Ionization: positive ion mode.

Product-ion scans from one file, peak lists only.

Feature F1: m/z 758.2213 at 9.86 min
91.057 : 63
114.073 : 57
149.045 : 63
167.056 : 45
225.043 : 51
281.051 : 38
299.062 : 100
429.089 : 40
503.108 : 37

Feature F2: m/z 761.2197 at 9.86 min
86.096 : 38
91.057 : 10
114.073 : 8
125.000 : 27
149.045 : 10
184.073 : 100
299.062 : 8

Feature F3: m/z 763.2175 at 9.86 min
758.222 : 100
759.222 : 72
760.220 : 60
761.220 : 30
763.218 : 5

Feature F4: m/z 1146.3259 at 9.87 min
225.043 : 17
285.010 : 41
299.062 : 43
355.070 : 100
359.028 : 38
371.101 : 80
429.089 : 62
445.120 : 46
1111.289 : 21
1146.328 : 64

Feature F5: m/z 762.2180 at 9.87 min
91.057 : 87
114.073 : 58
149.045 : 61
167.055 : 46
184.073 : 100
299.062 : 57
300.062 : 44
301.060 : 76

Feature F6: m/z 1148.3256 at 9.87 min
149.045 : 40
225.043 : 64
285.009 : 62
299.061 : 51
355.070 : 100
356.071 : 42
357.068 : 35
359.028 : 32
371.102 : 43
429.089 : 42

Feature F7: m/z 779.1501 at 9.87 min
779.150 : 100

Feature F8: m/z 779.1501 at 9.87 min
779.150 : 100

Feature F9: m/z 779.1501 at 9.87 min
779.150 : 100

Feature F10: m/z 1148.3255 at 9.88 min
1146.326 : 99
1148.326 : 100

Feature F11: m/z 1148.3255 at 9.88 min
355.070 : 75
1148.331 : 100

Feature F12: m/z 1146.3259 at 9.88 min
149.045 : 31
225.043 : 44
268.978 : 21
281.051 : 23
285.010 : 53
299.062 : 46
355.070 : 100
359.028 : 27
371.102 : 40
429.089 : 51

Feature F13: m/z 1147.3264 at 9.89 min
149.045 : 40
225.043 : 60
268.978 : 33
281.051 : 30
285.010 : 64
299.062 : 56
355.070 : 100
356.071 : 46
371.101 : 41
429.089 : 47

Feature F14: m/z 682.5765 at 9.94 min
682.577 : 100

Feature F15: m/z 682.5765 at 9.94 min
157.101 : 9
159.117 : 8
377.321 : 100
393.316 : 16
682.577 : 27

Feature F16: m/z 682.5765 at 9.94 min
377.320 : 100
393.315 : 18
682.576 : 27

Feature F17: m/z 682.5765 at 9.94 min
377.320 : 100
665.456 : 61

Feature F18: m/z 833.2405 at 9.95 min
832.240 : 100
833.241 : 77

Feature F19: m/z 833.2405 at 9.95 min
355.070 : 45
356.070 : 32
833.240 : 100

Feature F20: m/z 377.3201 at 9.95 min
81.045 : 16
144.982 : 75
145.985 : 3
146.980 : 34
171.149 : 4
202.078 : 100
203.081 : 14
377.320 : 6

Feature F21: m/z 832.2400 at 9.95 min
149.045 : 10
221.085 : 13
239.095 : 17
285.010 : 12
299.062 : 31
355.070 : 67
359.029 : 10
429.089 : 10
503.109 : 9
832.240 : 100

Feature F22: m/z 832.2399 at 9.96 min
832.240 : 100

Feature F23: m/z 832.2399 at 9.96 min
355.070 : 71
832.239 : 100

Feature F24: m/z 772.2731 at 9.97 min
149.045 : 28
167.056 : 23
221.084 : 68
225.043 : 56
239.095 : 100
295.103 : 70
299.062 : 41
369.122 : 68
772.273 : 87

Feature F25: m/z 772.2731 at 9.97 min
221.084 : 73
225.043 : 64
239.095 : 100
295.103 : 65
369.122 : 64
772.273 : 96

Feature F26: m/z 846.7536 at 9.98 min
846.754 : 100

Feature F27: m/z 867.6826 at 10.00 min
867.683 : 100

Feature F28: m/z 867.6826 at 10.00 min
867.692 : 100

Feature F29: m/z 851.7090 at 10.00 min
851.709 : 100

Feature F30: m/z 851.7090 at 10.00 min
94.635 : 5
851.709 : 100

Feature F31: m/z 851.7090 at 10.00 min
851.709 : 100

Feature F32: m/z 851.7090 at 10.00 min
851.709 : 100

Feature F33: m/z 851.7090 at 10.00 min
851.709 : 100

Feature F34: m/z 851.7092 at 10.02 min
851.710 : 100

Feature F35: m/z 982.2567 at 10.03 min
225.043 : 62
268.978 : 23
281.051 : 21
283.030 : 26
285.010 : 50
299.062 : 54
355.070 : 100
359.028 : 23
371.101 : 51
429.088 : 45

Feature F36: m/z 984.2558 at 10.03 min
982.257 : 100
984.256 : 93

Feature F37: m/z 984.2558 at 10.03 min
225.043 : 100

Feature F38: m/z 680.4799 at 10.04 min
663.453 : 100

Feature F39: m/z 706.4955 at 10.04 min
327.078 : 96
383.140 : 61
439.203 : 41
607.391 : 76
663.453 : 100

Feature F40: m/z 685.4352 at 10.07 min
685.126 : 1
685.189 : 1
685.436 : 100
685.676 : 1
685.746 : 1

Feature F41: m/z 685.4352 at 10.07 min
76.160 : 5
685.436 : 100

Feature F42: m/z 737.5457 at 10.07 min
736.542 : 100
737.546 : 52

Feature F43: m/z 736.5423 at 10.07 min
663.453 : 78
664.457 : 36
680.480 : 100
681.483 : 45
685.435 : 51
686.438 : 23
706.496 : 74
707.499 : 36
708.509 : 24
736.542 : 36

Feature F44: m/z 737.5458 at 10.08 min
465.394 : 100
466.397 : 94
548.475 : 36
576.507 : 29

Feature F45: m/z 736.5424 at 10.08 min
437.363 : 15
465.394 : 100
547.471 : 34
575.503 : 22
736.543 : 85

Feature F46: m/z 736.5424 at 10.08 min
81.839 : 5
465.394 : 14
736.537 : 100

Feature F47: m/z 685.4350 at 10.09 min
76.160 : 5
685.435 : 100

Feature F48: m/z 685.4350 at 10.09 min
76.160 : 5
685.435 : 100

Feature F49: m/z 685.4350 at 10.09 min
685.435 : 100

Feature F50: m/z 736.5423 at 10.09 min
81.839 : 5
736.542 : 100

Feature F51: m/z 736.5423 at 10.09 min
736.543 : 100

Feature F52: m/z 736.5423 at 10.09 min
736.542 : 100

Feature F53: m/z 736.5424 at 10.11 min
465.394 : 100

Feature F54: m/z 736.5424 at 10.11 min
465.393 : 100

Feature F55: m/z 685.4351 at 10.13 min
76.160 : 5
685.435 : 100

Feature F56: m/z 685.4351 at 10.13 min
76.160 : 5
685.436 : 100

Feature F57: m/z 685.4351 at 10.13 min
76.160 : 5
685.434 : 100

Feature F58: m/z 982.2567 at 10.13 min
982.257 : 100

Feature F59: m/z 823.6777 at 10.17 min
91.521 : 5
755.539 : 8
823.679 : 100

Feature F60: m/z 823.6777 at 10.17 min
755.538 : 28
823.682 : 100

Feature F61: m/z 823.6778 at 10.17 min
91.521 : 5
569.453 : 3
823.677 : 100

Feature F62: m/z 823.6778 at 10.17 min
91.521 : 5
823.678 : 100

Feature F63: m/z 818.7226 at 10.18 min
818.722 : 100

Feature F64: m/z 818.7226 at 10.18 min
547.472 : 100
818.726 : 46

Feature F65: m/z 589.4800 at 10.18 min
589.480 : 100

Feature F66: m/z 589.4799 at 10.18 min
65.498 : 5
589.480 : 100

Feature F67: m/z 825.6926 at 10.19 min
825.692 : 100

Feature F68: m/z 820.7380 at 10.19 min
820.738 : 100

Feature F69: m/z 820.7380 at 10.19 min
521.456 : 100
603.534 : 33
820.740 : 57

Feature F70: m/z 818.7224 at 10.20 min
547.472 : 100
818.723 : 50

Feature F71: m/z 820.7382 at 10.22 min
549.488 : 100

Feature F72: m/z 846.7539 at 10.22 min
846.754 : 100

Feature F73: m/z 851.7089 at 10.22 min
851.709 : 100

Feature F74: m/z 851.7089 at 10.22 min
851.709 : 100

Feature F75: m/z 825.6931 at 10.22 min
825.693 : 100

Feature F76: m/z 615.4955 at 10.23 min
68.389 : 5
615.496 : 100

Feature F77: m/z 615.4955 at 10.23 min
68.389 : 5
615.493 : 100

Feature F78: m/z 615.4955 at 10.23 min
68.389 : 5
615.495 : 100

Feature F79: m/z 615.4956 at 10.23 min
615.496 : 100

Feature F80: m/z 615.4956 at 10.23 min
68.389 : 5
615.496 : 100

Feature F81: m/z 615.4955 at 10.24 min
68.389 : 5
615.496 : 100

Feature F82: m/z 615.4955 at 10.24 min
615.495 : 100

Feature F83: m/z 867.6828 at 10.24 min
867.683 : 100

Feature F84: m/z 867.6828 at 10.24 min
867.683 : 100

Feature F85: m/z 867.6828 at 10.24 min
867.688 : 100

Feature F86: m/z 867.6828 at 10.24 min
867.690 : 100

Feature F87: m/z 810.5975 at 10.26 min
810.598 : 100

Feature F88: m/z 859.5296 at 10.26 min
283.019 : 44
859.527 : 100

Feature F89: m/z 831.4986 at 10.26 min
283.019 : 49
831.499 : 100

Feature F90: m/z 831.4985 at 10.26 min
831.498 : 100

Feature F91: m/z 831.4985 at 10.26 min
283.019 : 100
831.499 : 66

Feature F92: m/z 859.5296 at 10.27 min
283.019 : 49
859.529 : 100

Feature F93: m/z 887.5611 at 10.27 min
887.561 : 100

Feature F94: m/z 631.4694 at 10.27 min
631.471 : 100

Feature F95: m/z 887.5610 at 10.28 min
283.019 : 100
605.549 : 18
887.556 : 64

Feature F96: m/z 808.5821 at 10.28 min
808.582 : 100

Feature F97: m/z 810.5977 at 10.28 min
86.096 : 30
146.982 : 27
627.532 : 31
751.524 : 57
810.598 : 100

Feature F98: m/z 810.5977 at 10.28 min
86.098 : 29
146.982 : 27
627.532 : 31
751.524 : 57
810.597 : 100

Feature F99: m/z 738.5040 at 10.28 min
738.504 : 100

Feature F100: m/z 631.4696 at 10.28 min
90.977 : 85
158.964 : 35
631.470 : 100
